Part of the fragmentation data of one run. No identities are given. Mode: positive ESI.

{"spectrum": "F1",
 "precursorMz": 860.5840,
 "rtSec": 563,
 "m_z": [226.9537, 317.9305, 411.3620, 430.9198, 575.4225, 756.5198, 792.5933, 793.3207, 793.5974, 794.6007, 814.5868, 857.5772, 857.6528, 858.6569],
 "ab": [19, 9, 9, 10, 10, 12, 100, 9, 45, 17, 9, 9, 34, 12]}

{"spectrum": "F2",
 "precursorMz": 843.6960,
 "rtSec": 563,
 "m_z": [158.9642, 226.9496, 231.1075, 265.9621, 266.9661, 433.3423, 434.3468, 435.3444, 756.5271, 756.5690, 757.0248, 840.6624, 841.6534, 841.9089],
 "ab": [19, 40, 11, 25, 10, 100, 36, 12, 13, 12, 24, 12, 14, 19]}

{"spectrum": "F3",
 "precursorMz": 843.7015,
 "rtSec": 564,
 "m_z": [158.9635, 226.9497, 265.9618, 430.9173, 433.3448, 434.3446, 451.3486, 643.4468, 757.0427, 757.5247, 839.6498, 840.6493, 841.5927, 841.6816],
 "ab": [38, 40, 30, 21, 100, 28, 24, 19, 30, 33, 19, 31, 23, 17]}

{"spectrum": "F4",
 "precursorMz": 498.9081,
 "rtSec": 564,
 "m_z": [90.0880, 115.8651, 147.0022, 155.8913, 158.9637, 159.9638, 192.1448, 226.9512, 227.9600, 228.9542, 261.1051, 267.1578, 279.0426, 361.2756],
 "ab": [9, 11, 10, 9, 27, 10, 8, 100, 10, 13, 9, 13, 9, 12]}

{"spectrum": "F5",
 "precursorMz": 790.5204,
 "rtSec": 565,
 "m_z": [226.9506, 265.9646, 304.9710, 605.8828, 756.5314, 757.0319, 757.3918, 757.5367, 758.0354, 758.5228, 770.8204, 787.5505, 788.0558, 788.5540],
 "ab": [11, 7, 7, 7, 100, 83, 5, 24, 28, 5, 6, 7, 7, 9]}

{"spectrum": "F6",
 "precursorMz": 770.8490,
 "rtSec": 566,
 "m_z": [158.9610, 226.9521, 262.2542, 294.9402, 362.9279, 365.1329, 430.9106, 432.9257, 498.8966, 566.8827, 590.5430, 744.8531, 748.3032, 768.5764],
 "ab": [31, 100, 34, 40, 32, 17, 54, 16, 29, 25, 21, 22, 15, 16]}

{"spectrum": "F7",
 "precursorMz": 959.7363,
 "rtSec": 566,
 "m_z": [158.9592, 202.0541, 226.9519, 265.9627, 566.8959, 638.3604, 774.5458, 793.6714, 955.7137, 957.6130, 957.6556, 957.6808, 957.7061, 959.7390],
 "ab": [24, 17, 76, 27, 21, 16, 17, 22, 18, 30, 33, 20, 29, 100]}

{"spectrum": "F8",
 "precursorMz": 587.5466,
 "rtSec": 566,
 "m_z": [162.0433, 226.9551, 233.0826, 250.9624, 275.3447, 277.2452, 303.1932, 315.2134, 333.1997, 443.2930, 555.8436, 562.3553, 573.3672, 587.5466],
 "ab": [20, 13, 16, 18, 13, 14, 15, 14, 17, 14, 13, 16, 14, 100]}

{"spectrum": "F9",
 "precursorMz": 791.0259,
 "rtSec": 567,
 "m_z": [226.9480, 226.9961, 362.9253, 430.9247, 437.1922, 755.9793, 756.5280, 757.0310, 757.1077, 757.3905, 757.5322, 758.0337, 758.5334, 788.5909],
 "ab": [20, 11, 12, 18, 12, 12, 99, 100, 14, 11, 62, 44, 13, 16]}

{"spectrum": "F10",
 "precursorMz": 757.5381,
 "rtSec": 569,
 "m_z": [144.8353, 158.9652, 180.1681, 184.0724, 226.9504, 265.9645, 285.8690, 401.9476, 749.1229, 754.5359, 755.6680, 755.8209, 756.0049, 757.5319],
 "ab": [4, 4, 4, 6, 15, 11, 4, 5, 5, 4, 4, 4, 7, 100]}

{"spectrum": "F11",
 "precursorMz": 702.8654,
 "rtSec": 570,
 "m_z": [67.0913, 158.9635, 200.9504, 226.9529, 227.9556, 238.9843, 283.2672, 294.9373, 298.9115, 325.1361, 361.2338, 362.9255, 603.3937, 647.4553],
 "ab": [13, 70, 12, 100, 24, 12, 13, 18, 12, 15, 14, 29, 11, 12]}

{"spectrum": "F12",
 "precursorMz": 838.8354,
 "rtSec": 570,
 "m_z": [158.9667, 213.1897, 226.9521, 227.9470, 234.0397, 265.9691, 294.9408, 328.9225, 362.9280, 430.9167, 431.9178, 498.9087, 756.5195, 835.0662],
 "ab": [35, 13, 100, 20, 13, 25, 17, 13, 31, 47, 16, 14, 13, 19]}

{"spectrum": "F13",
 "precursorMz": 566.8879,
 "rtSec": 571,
 "m_z": [90.9740, 158.9630, 159.9693, 203.0360, 226.9236, 226.9500, 227.9485, 231.0953, 282.2887, 283.2970, 295.1658, 310.3153, 365.1292, 425.9083],
 "ab": [31, 44, 9, 14, 10, 100, 13, 10, 12, 12, 10, 23, 11, 10]}

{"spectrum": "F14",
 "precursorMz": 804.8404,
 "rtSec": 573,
 "m_z": [129.9865, 158.9643, 226.9527, 265.9660, 362.9273, 401.9373, 430.9192, 437.1758, 469.9213, 498.9009, 656.4528, 702.8902, 767.7766, 802.5684],
 "ab": [48, 35, 100, 45, 41, 31, 52, 24, 25, 34, 21, 26, 21, 35]}

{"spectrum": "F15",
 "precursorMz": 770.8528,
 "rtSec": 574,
 "m_z": [90.9775, 158.9642, 159.9666, 161.0123, 226.9522, 228.9576, 262.2536, 265.9626, 294.9400, 362.9255, 364.9283, 430.9157, 566.8868, 665.4344],
 "ab": [12, 82, 9, 7, 100, 10, 9, 13, 15, 50, 11, 17, 8, 7]}

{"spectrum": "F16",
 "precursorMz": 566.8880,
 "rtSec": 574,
 "m_z": [52.0604, 90.9071, 131.0018, 158.9659, 226.9520, 227.9512, 228.9552, 271.8913, 282.2778, 283.2971, 310.3089, 365.1373, 366.9024, 564.9095],
 "ab": [9, 9, 8, 63, 100, 13, 8, 12, 10, 15, 13, 8, 10, 10]}

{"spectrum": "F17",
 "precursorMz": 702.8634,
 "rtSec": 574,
 "m_z": [72.0462, 88.0688, 158.9649, 159.9685, 226.9517, 269.1409, 294.9366, 294.9680, 339.1711, 362.9279, 430.9129, 504.2883, 567.2372, 698.9930],
 "ab": [6, 5, 54, 11, 100, 5, 10, 7, 5, 14, 11, 6, 5, 5]}

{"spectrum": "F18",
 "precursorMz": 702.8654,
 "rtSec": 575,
 "m_z": [158.9638, 160.9691, 190.1789, 200.0071, 216.9238, 226.9517, 227.9556, 228.9610, 294.9342, 362.9257, 365.1226, 430.9144, 572.7667, 701.0066],
 "ab": [57, 6, 4, 4, 5, 100, 5, 4, 9, 21, 5, 12, 4, 4]}

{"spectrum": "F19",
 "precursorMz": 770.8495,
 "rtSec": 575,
 "m_z": [90.9752, 158.9638, 184.8882, 200.9418, 226.9517, 227.9530, 228.9516, 294.9441, 362.9229, 364.9391, 430.9096, 483.2714, 677.4899, 768.5150],
 "ab": [11, 58, 5, 8, 100, 6, 5, 12, 31, 6, 20, 6, 5, 8]}

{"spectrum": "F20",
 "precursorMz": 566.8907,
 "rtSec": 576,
 "m_z": [77.0553, 90.9790, 143.0725, 158.9640, 160.9742, 161.0600, 225.1100, 226.9518, 227.9538, 282.2868, 313.3412, 338.0947, 362.9240, 430.8920],
 "ab": [7, 6, 8, 77, 6, 7, 6, 100, 8, 6, 6, 7, 16, 6]}

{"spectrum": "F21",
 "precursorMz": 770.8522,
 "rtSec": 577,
 "m_z": [158.9643, 159.9677, 226.9066, 226.9518, 227.9523, 228.9522, 294.9388, 362.9238, 363.9257, 364.9363, 430.9142, 498.8975],
 "ab": [46, 3, 4, 100, 5, 5, 8, 26, 5, 3, 10, 4]}

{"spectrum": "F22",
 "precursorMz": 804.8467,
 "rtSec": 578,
 "m_z": [158.9647, 226.9508, 265.9583, 294.9390, 362.9255, 363.9338, 401.9385, 430.9105, 498.9026, 566.8855, 592.8382, 634.8837, 702.8495, 770.8440],
 "ab": [42, 100, 7, 11, 50, 8, 8, 39, 26, 16, 7, 20, 14, 17]}

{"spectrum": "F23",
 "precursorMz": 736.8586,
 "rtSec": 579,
 "m_z": [158.9648, 226.9514, 227.9574, 228.9611, 265.9612, 294.9396, 362.9253, 363.9464, 430.9125, 432.9252, 498.8939, 566.8814, 634.8786, 702.8613],
 "ab": [21, 100, 6, 11, 6, 13, 43, 7, 53, 7, 11, 17, 9, 11]}

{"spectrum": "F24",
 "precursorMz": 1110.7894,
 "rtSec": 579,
 "m_z": [158.9653, 226.9505, 362.9251, 430.9167, 498.8999, 566.8839, 634.8714, 702.8644, 703.8675, 770.8575, 838.8317, 906.8220, 974.8063, 974.8880],
 "ab": [24, 100, 34, 61, 37, 53, 32, 56, 18, 31, 21, 26, 19, 16]}

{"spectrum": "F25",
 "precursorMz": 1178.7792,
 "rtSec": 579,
 "m_z": [158.9633, 226.9501, 362.9242, 430.9140, 498.8983, 566.8799, 634.8817, 702.8647, 770.8448, 838.8392, 906.8391, 907.8339, 940.8063, 974.8212],
 "ab": [24, 100, 32, 59, 23, 19, 16, 29, 25, 29, 22, 15, 19, 24]}

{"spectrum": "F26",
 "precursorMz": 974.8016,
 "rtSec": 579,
 "m_z": [158.9655, 226.9524, 294.9381, 362.9258, 363.9321, 430.9141, 498.8989, 566.8869, 567.8840, 634.8871, 702.8626, 760.8100, 770.8478, 838.8368],
 "ab": [14, 100, 9, 62, 12, 60, 33, 27, 8, 18, 31, 9, 17, 13]}

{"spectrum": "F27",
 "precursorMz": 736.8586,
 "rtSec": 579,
 "m_z": [138.0746, 158.9638, 191.1838, 199.9874, 226.9504, 294.9378, 315.2483, 362.9258, 362.9757, 430.9129, 515.8824, 566.8840, 634.8075, 702.7975],
 "ab": [10, 19, 9, 9, 100, 25, 9, 50, 11, 36, 13, 18, 9, 9]}

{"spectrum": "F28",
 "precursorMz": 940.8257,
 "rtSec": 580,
 "m_z": [88.0406, 147.1226, 158.9649, 226.9506, 227.9501, 286.9887, 308.9722, 362.9221, 430.9104, 498.9090, 518.3875, 548.7818, 622.3892, 629.8375],
 "ab": [15, 15, 22, 100, 14, 21, 14, 30, 23, 17, 15, 15, 14, 16]}

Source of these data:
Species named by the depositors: Homo sapiens
MS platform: maXis
Preparation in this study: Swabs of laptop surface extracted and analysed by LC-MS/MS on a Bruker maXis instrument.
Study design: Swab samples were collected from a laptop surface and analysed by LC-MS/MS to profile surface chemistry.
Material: laptop surface swab
Setting: laptop surface
Study: laptop v3
Tags: Laptop
